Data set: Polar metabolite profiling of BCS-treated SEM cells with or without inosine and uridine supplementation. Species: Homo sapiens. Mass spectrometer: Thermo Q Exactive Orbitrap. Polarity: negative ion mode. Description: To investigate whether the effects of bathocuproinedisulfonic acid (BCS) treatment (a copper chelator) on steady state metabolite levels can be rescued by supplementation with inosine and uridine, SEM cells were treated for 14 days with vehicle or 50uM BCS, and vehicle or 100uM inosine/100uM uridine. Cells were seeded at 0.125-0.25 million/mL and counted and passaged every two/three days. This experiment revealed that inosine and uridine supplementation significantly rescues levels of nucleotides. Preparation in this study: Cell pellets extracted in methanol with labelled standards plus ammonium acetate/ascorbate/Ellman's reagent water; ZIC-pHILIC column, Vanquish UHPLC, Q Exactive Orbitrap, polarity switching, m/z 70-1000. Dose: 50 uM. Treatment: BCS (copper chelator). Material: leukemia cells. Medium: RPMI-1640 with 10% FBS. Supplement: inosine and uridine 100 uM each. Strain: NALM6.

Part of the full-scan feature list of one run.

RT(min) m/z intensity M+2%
9.08 302.533 1.4e6 -
9.08 330.052 8.0e5 -
9.08 529.084 6.8e5 -
9.08 362.041 4.8e5 -
9.08 283.264 4.8e5 -
9.08 147.025 4.6e5 -
9.08 193.036 4.3e5 -
9.08 481.039 4.1e5 -
9.08 409.008 3.2e5 -
9.08 327.033 2.7e5 -
9.08 275.013 2.2e5 -
9.08 406.043 2.1e5 -
9.08 550.117 1.8e5 -
9.08 390.998 1.6e5 -
9.08 312.172 1.3e5 -
9.10 345.023 1.8e6 -
9.10 152.990 1.4e6 -
9.10 138.987 1.4e6 -
9.10 564.964 8.5e5 -
9.10 339.959 7.9e5 -
9.10 505.064 7.3e5 -
9.10 229.987 6.2e5 -
9.10 122.992 4.0e5 -
9.10 380.052 3.9e5 -
9.10 110.992 3.4e5 -
9.10 585.076 2.9e5 -
9.10 341.004 2.7e5 -
9.10 216.020 2.4e5 -
9.10 321.063 2.3e5 -
9.10 329.051 2.0e5 -
9.11 265.056 1.4e6 -
9.11 303.053 1.4e6 -
9.11 364.057 1.3e6 -
9.11 302.057 3.7e5 -
9.11 173.027 3.5e5 -
9.11 139.005 3.0e5 -
9.11 353.053 2.4e5 -
9.11 614.145 2.1e5 -
9.11 297.883 2.1e5 -
9.11 91.022 1.9e5 -
